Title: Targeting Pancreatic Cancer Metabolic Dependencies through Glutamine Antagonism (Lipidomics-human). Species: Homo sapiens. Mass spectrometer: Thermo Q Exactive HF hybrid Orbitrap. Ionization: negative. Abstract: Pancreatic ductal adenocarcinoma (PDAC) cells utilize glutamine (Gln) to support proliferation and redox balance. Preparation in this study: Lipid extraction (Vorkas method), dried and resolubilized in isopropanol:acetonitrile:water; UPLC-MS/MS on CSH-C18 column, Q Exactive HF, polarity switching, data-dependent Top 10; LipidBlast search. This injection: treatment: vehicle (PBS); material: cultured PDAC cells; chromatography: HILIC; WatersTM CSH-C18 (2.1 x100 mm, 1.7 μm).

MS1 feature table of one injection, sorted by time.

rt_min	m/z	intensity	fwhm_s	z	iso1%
10.40	137.103	2.6e4	13	-	-
10.40	77.736	2.3e4	9	-	-
10.40	121.477	2.3e4	14	-	-
10.40	121.500	1.9e4	35	-	-
10.40	121.522	1.9e4	22	-	-
10.42	94.962	9.0e4	26	-	-
10.42	121.475	7.9e4	5	-	-
10.42	121.497	6.0e4	7	-	-
10.42	90.954	5.6e4	24	-	-
10.42	121.520	5.2e4	7	-	-
10.42	150.868	4.4e4	41	-	-
10.42	77.781	4.3e4	8	-	-
10.42	121.454	3.3e4	7	-	-
10.42	210.945	2.0e4	9	-	-
10.42	174.940	2.0e4	4	-	-
10.42	77.724	1.9e4	5	-	-
10.44	121.473	8.2e4	8	-	-
10.44	664.116	6.7e4	14	1	23
10.44	77.746	5.9e4	8	-	-
10.44	121.496	5.7e4	7	-	-
10.44	77.734	4.6e4	15	-	-
10.44	76.990	3.7e4	18	-	-
10.44	255.821	3.0e4	8	-	-
10.44	75.993	2.9e4	18	-	-
10.44	77.774	2.4e4	9	-	-
10.44	170.806	2.3e4	8	-	-
10.44	121.529	2.3e4	23	-	-
10.44	486.158	2.1e4	9	-	-
10.44	78.958	1.9e4	24	-	-
10.44	205.082	1.9e4	12	-	-
10.47	114.055	8.5e4	53	-	-
10.47	77.768	7.3e4	8	-	-
10.47	174.870	5.0e4	16	-	-
10.47	77.779	4.5e4	7	-	-
10.47	150.936	3.7e4	24	-	-
10.47	257.818	3.3e4	9	-	-
10.47	119.942	2.9e4	20	-	-
10.47	146.023	1.9e4	34	-	-
10.49	172.790	1.1e5	15	-	-
10.49	114.936	3.4e4	15	-	-
10.49	134.959	3.1e4	17	-	-
10.49	118.932	2.6e4	24	-	-
10.51	121.517	8.2e4	11	-	-
10.51	121.472	6.6e4	8	-	-
10.51	90.986	5.4e4	57	-	-
10.51	150.869	3.2e4	28	-	-
10.51	485.971	3.1e4	32	-	-
10.53	152.866	6.2e4	34	-	-
10.53	222.914	6.1e4	17	-	-
10.53	256.889	5.2e4	16	-	-
10.53	164.939	4.6e4	8	-	-
10.53	134.960	2.4e4	13	-	-
10.55	114.937	7.5e4	8	-	-
10.55	116.933	5.0e4	4	-	-
10.55	115.050	4.4e4	5	-	-
10.55	77.768	3.8e4	8	-	-
10.55	140.964	2.7e4	16	-	-
10.55	180.957	2.7e4	20	-	-
10.55	230.843	1.9e4	11	-	-
10.58	148.960	1.1e5	20	1	10
10.58	170.874	1.0e5	13	-	-
10.58	164.938	5.5e4	17	-	-
10.58	121.516	4.9e4	11	-	-
10.58	188.953	3.5e4	19	-	-
10.58	190.918	3.0e4	16	-	-
10.60	94.963	8.0e4	11	-	-
10.60	199.849	4.1e4	16	-	-
10.60	77.744	3.5e4	7	-	-
10.60	222.929	2.8e4	19	-	-
10.60	262.906	2.2e4	12	-	-
10.60	117.927	2.1e4	16	-	-
10.60	201.847	2.0e4	16	-	-
10.62	195.854	9.7e4	12	-	-
10.62	90.955	5.1e4	19	-	-
10.67	134.046	2.2e4	11	-	-
10.69	118.932	2.0e4	15	-	-
10.74	157.123	2.6e4	16	-	-
10.74	77.733	1.9e4	8	-	-
10.76	257.909	1.0e5	11	-	-
10.76	121.516	3.9e4	8	-	-
10.76	282.064	2.0e4	22	-	-
10.78	347.074	1.1e5	14	1	10
10.78	217.937	6.9e4	14	-	-
10.78	114.936	6.8e4	15	-	-
10.78	215.940	6.8e4	17	-	-
10.78	181.027	4.4e4	18	-	-
10.78	219.935	2.8e4	16	-	-
10.80	367.103	2.2e4	15	-	-
10.80	121.539	2.0e4	12	-	-
10.80	258.924	1.9e4	15	-	-
10.83	78.958	1.2e5	8	-	-
10.83	338.993	7.9e4	12	-	-
10.83	275.055	6.7e4	12	-	-
10.83	264.101	4.6e4	13	-	-
10.83	306.099	3.9e4	12	-	-
10.83	170.965	3.6e4	8	-	-
10.83	121.518	3.2e4	19	-	-
10.83	226.047	3.1e4	14	-	-
10.83	172.830	2.8e4	13	-	-
10.83	74.012	2.6e4	14	-	-
10.83	299.021	2.6e4	14	-	-
10.83	158.043	2.5e4	20	-	-
10.83	87.044	2.5e4	17	-	-
10.83	192.987	2.2e4	14	-	-
10.83	100.932	1.9e4	22	-	-
10.83	123.035	1.9e4	13	-	-
10.83	342.006	1.9e4	9	-	-
10.86	94.963	9.2e4	7	-	-
10.86	90.986	4.7e4	14	-	-
10.86	121.472	4.5e4	15	-	-
10.86	112.984	4.3e4	6	-	-
10.86	77.745	3.8e4	11	-	-
10.86	121.494	3.3e4	14	-	-
10.86	158.042	3.2e4	20	-	-
10.86	375.152	3.2e4	9	-	-
10.86	77.027	2.8e4	10	-	-
10.86	77.779	2.5e4	15	-	-
10.86	242.079	2.4e4	13	-	-
10.86	121.538	2.3e4	11	-	-
10.86	146.964	2.2e4	22	-	-
10.86	420.076	2.1e4	10	-	-
10.86	146.965	2.1e4	19	-	-
10.86	152.994	2.0e4	9	-	-
10.86	121.450	2.0e4	18	-	-
10.88	203.028	1.2e5	13	-	-
10.88	158.030	9.7e4	15	-	-
10.88	121.515	4.7e4	7	-	-
10.88	121.470	4.4e4	10	-	-
10.88	418.080	4.2e4	10	-	-
10.88	77.768	3.9e4	11	-	-
10.88	303.123	3.8e4	13	-	-
10.88	130.049	2.7e4	15	-	-
10.88	214.000	2.5e4	23	-	-
10.88	172.008	2.1e4	15	-	-
10.88	127.896	2.0e4	9	-	-
10.90	94.996	8.1e4	13	-	-
10.90	121.517	4.6e4	18	-	-
10.90	77.769	3.8e4	6	-	-
10.90	171.045	3.6e4	13	-	-
10.90	121.052	3.5e4	7	-	-
10.90	116.934	3.4e4	14	-	-
10.90	271.101	3.2e4	14	-	-
10.90	121.474	3.1e4	7	-	-
10.90	170.964	2.7e4	7	-	-
10.90	161.044	2.5e4	14	-	-
10.90	74.035	2.3e4	14	-	-
10.90	435.165	2.0e4	10	-	-
10.90	340.008	2.0e4	11	-	-
10.93	75.993	3.8e4	39	-	-
10.93	328.124	3.4e4	11	-	-
10.93	77.746	3.1e4	11	-	-
10.93	77.768	2.9e4	10	-	-
10.93	121.495	2.9e4	7	-	-
10.93	77.779	2.6e4	8	-	-
10.93	76.956	2.5e4	15	-	-
10.93	77.734	2.4e4	19	-	-
10.93	107.035	2.0e4	14	-	-
10.95	139.983	8.8e4	14	-	-
10.95	77.768	2.5e4	7	-	-
10.95	297.037	2.2e4	17	-	-
10.97	118.027	5.4e4	8	-	-
10.97	241.011	3.1e4	17	-	-
10.97	77.734	2.1e4	19	-	-
10.99	165.057	7.7e4	8	-	-
10.99	130.061	7.4e4	10	-	-
10.99	164.981	6.5e4	7	-	-
10.99	121.005	3.5e4	13	-	-
10.99	562.034	1.9e4	17	-	-
11.01	95.975	4.9e4	10	-	-
11.01	121.473	3.7e4	9	-	-
11.01	77.769	2.7e4	5	-	-
11.01	170.833	2.5e4	24	-	-
11.01	77.780	1.9e4	8	-	-
11.04	165.056	8.2e4	12	-	-
11.04	106.040	5.8e4	22	-	-
11.04	232.924	4.4e4	53	-	-
11.04	121.052	4.2e4	9	-	-
11.04	88.054	3.4e4	15	-	-
11.04	121.473	3.1e4	21	-	-
11.06	156.942	1.0e5	10	-	-
11.08	242.051	3.7e4	37	-	-
11.08	121.516	3.0e4	8	-	-
11.12	96.976	8.2e4	68	-	-
11.12	94.996	7.6e4	6	-	-
11.12	148.960	5.8e4	30	-	-
11.12	112.984	5.1e4	29	-	-
11.12	90.986	5.0e4	6	-	-
11.12	88.025	2.6e4	13	-	-
11.12	174.954	1.9e4	27	-	-
11.12	121.492	1.9e4	5	-	-
11.14	71.013	1.0e5	19	-	-
11.14	283.029	2.0e4	42	-	-
11.17	101.023	5.0e4	16	-	-
11.17	179.055	3.3e4	13	-	-
11.17	78.966	3.3e4	166	-	-
11.17	222.914	1.9e4	19	-	-
11.19	94.962	8.3e4	10	-	-
11.19	94.996	7.5e4	10	-	-
11.19	90.985	5.1e4	11	-	-
11.19	85.028	4.2e4	41	-	-
11.19	173.957	3.3e4	29	-	-
11.19	125.009	2.9e4	5	-	-
11.19	174.953	2.1e4	25	-	-
11.21	99.044	4.9e4	12	-	-
11.21	121.514	3.2e4	5	-	-
11.21	94.991	2.6e4	24	-	-
11.23	231.061	6.8e4	18	1	9
11.23	90.954	4.2e4	10	-	-
11.23	170.045	3.3e4	15	-	-
11.23	144.065	3.0e4	12	-	-
11.23	117.927	2.8e4	34	-	-
11.26	164.939	2.9e4	8	-	-
11.26	195.904	2.5e4	26	-	-
11.26	304.069	2.2e4	12	-	-
11.28	188.010	3.5e4	16	-	-
11.28	164.938	3.4e4	24	-	-
11.28	197.974	2.9e4	8	-	-
11.28	188.103	2.7e4	12	-	-
11.28	117.928	2.7e4	26	-	-
11.28	102.055	2.6e4	7	-	-
11.28	161.008	2.0e4	9	-	-
11.30	361.006	2.9e4	21	-	-
11.30	121.472	2.6e4	5	-	-
11.30	126.903	2.1e4	56	-	-
11.33	77.767	4.6e4	8	-	-
11.33	208.984	3.7e4	12	-	-
11.33	197.974	3.6e4	11	-	-
11.33	568.152	3.0e4	11	-	-
11.33	170.045	2.2e4	5	-	-
11.33	163.999	1.9e4	10	-	-
11.35	297.971	9.1e4	12	-	-
11.35	114.936	7.6e4	18	-	-
11.35	249.021	6.4e4	11	-	-
11.35	125.005	6.0e4	10	-	-
11.35	121.470	5.1e4	5	-	-
11.35	499.126	4.0e4	12	1	22
11.35	127.049	3.0e4	14	-	-
11.35	150.937	2.6e4	10	-	-
11.37	375.948	6.9e4	12	1	18
11.37	168.947	3.5e4	11	-	-
11.37	272.882	3.4e4	18	-	-
11.37	125.003	2.7e4	11	-	-
11.37	507.147	2.3e4	10	-	-
11.37	366.004	2.1e4	10	-	-
11.37	137.953	2.0e4	18	-	-
11.37	469.036	1.9e4	14	-	-
11.39	146.076	7.8e4	5	-	-
11.39	121.516	5.6e4	5	-	-
11.39	112.050	5.3e4	73	-	-
11.39	108.011	3.0e4	16	-	-
11.39	406.900	2.7e4	12	-	-
11.39	175.024	2.5e4	10	-	-
11.39	258.920	2.0e4	21	-	-
11.39	389.970	1.9e4	8	-	-
11.42	466.122	7.8e4	13	1	19
11.42	306.169	5.3e4	7	-	-
11.42	261.072	5.2e4	19	-	-
11.42	401.945	2.5e4	10	-	-
11.42	98.948	2.2e4	8	-	-
11.42	404.104	1.9e4	10	-	-
11.44	94.963	1.0e5	16	-	-
11.44	90.955	5.4e4	28	-	-
11.44	324.092	2.7e4	12	-	-
11.44	453.071	2.6e4	12	-	-
11.44	195.905	2.5e4	18	-	-
11.44	193.035	2.0e4	11	-	-
11.44	129.539	1.9e4	7	-	-
11.44	493.002	1.9e4	12	-	-
11.46	77.744	6.5e4	18	-	-
11.46	121.492	6.2e4	16	-	-
11.46	77.731	4.6e4	18	-	-
11.46	170.996	3.8e4	35	-	-
11.46	127.050	3.6e4	9	-	-
11.46	243.061	2.6e4	16	-	-
11.46	309.006	2.3e4	8	-	-
11.49	288.065	1.1e5	20	1	12
11.49	121.470	1.1e5	11	-	-
11.49	328.045	7.2e4	37	1	20
11.49	293.041	5.3e4	12	-	-
11.49	254.077	5.2e4	17	-	-
11.49	107.933	5.0e4	40	-	-
11.49	121.513	4.7e4	11	-	-
11.49	74.023	3.5e4	22	-	-
11.49	200.056	3.1e4	14	-	-
11.49	121.533	2.8e4	20	-	-
11.49	99.924	2.5e4	11	-	-
11.49	179.045	2.4e4	14	-	-
11.49	121.465	2.2e4	20	-	-
11.49	91.037	2.2e4	30	-	-
11.49	336.897	2.0e4	15	-	-
11.51	77.743	1.1e5	5	-	-
11.51	77.765	9.7e4	7	-	-
11.51	121.490	9.4e4	7	-	-
11.51	94.996	8.8e4	31	-	-
11.51	114.936	7.0e4	18	-	-
11.51	77.732	6.9e4	7	-	-
11.51	121.446	6.2e4	11	-	-
11.51	238.946	6.1e4	19	-	-
11.51	121.535	5.1e4	7	-	-
11.51	77.777	4.4e4	14	-	-
11.51	76.990	4.3e4	63	-	-
11.51	240.943	4.2e4	23	-	-
11.51	121.939	4.0e4	16	-	-
11.51	145.981	3.5e4	10	-	-
11.51	121.500	3.5e4	7	-	-
11.51	77.720	3.3e4	4	-	-
11.51	355.011	2.9e4	17	-	-
11.51	177.033	2.8e4	25	-	-
11.51	242.942	2.7e4	20	-	-
11.51	76.981	2.7e4	89	-	-
11.51	121.424	2.4e4	6	-	-
11.51	77.787	2.3e4	10	-	-
11.51	169.097	2.3e4	8	-	-
11.51	121.488	2.1e4	8	-	-
11.53	77.765	1.1e5	6	-	-
11.53	77.777	5.6e4	11	-	-
11.53	305.044	4.3e4	10	-	-
11.53	341.108	3.9e4	18	-	-
11.53	121.523	3.4e4	16	-	-
11.53	93.017	3.1e4	7	-	-
11.53	382.099	3.0e4	15	-	-
11.53	198.953	2.9e4	43	-	-
11.53	213.016	2.7e4	10	-	-
11.53	77.721	2.6e4	22	-	-
11.53	77.709	2.3e4	7	-	-
11.53	651.104	1.9e4	10	-	-
11.55	121.514	1.1e5	12	-	-
11.55	77.778	9.5e4	7	-	-
11.55	77.733	8.5e4	11	-	-
11.55	485.968	8.5e4	10	-	-
11.55	321.087	6.3e4	14	-	-
11.55	368.992	6.2e4	31	-	-
11.55	146.464	5.9e4	12	-	-
11.55	145.627	5.2e4	12	-	-
11.55	475.098	4.9e4	14	-	-
11.55	304.060	4.8e4	17	-	-
11.55	245.970	4.7e4	9	-	-
11.55	240.944	4.4e4	27	-	-
11.55	77.968	4.3e4	72	-	-
11.55	157.122	3.9e4	14	-	-
11.55	406.000	3.8e4	14	-	-
11.55	121.503	3.7e4	16	-	-
11.55	129.018	3.6e4	10	-	-
11.55	152.092	3.6e4	12	-	-
11.55	77.763	3.3e4	20	-	-
11.55	304.810	3.1e4	20	-	-
11.55	77.755	2.9e4	15	-	-
11.55	77.741	2.8e4	19	-	-
11.55	121.509	2.5e4	16	-	-
11.55	76.957	2.4e4	29	-	-
11.55	77.759	2.4e4	17	-	-
11.55	210.087	2.2e4	23	-	-
11.55	675.070	2.1e4	15	-	-
11.58	134.048	1.1e5	11	-	-
11.58	77.744	9.2e4	15	-	-
11.58	183.970	7.3e4	12	-	-
11.58	121.449	6.1e4	8	-	-
11.58	147.041	5.8e4	15	-	-
11.58	77.766	5.5e4	20	-	-
11.58	207.958	4.6e4	14	-	-
11.58	77.722	3.9e4	17	-	-
11.58	337.049	3.6e4	10	-	-
11.58	307.349	3.5e4	19	-	-
11.58	98.923	3.3e4	64	-	-
11.58	77.801	2.5e4	17	-	-
11.58	100.921	2.5e4	11	-	-
11.58	209.955	2.4e4	19	-	-
11.58	327.996	2.1e4	12	-	-
11.58	191.019	1.9e4	16	-	-
11.58	249.054	1.9e4	30	-	-
11.60	134.048	1.2e5	8	-	-
11.60	107.065	9.6e4	15	-	-
11.60	491.075	8.7e4	16	-	-
11.60	103.058	7.9e4	14	-	-
11.60	121.537	6.9e4	9	-	-
11.60	353.026	6.4e4	11	-	-
11.60	273.091	5.3e4	15	-	-
11.60	225.969	4.7e4	14	-	-
11.60	147.042	4.7e4	13	-	-
11.60	121.527	3.7e4	13	-	-
11.60	77.761	3.6e4	12	-	-
11.60	113.034	3.4e4	13	-	-
11.60	357.008	3.1e4	15	-	-
11.60	131.034	3.0e4	13	-	-
11.60	164.071	2.4e4	26	-	-
11.60	135.539	2.1e4	22	-	-
11.60	105.227	2.1e4	14	-	-
11.60	93.476	2.0e4	20	-	-
11.60	93.474	1.9e4	18	-	-
11.62	77.778	1.1e5	11	-	-
11.62	315.067	1.0e5	11	-	-
11.62	130.076	9.1e4	12	-	-
11.62	130.022	8.6e4	11	-	-
11.62	121.471	8.2e4	12	-	-
11.62	90.954	4.9e4	16	-	-
11.62	241.995	4.3e4	18	-	-
11.62	77.772	4.3e4	8	-	-
11.62	337.061	4.2e4	15	-	-
11.62	127.896	4.2e4	40	-	-
11.62	71.013	4.0e4	16	-	-
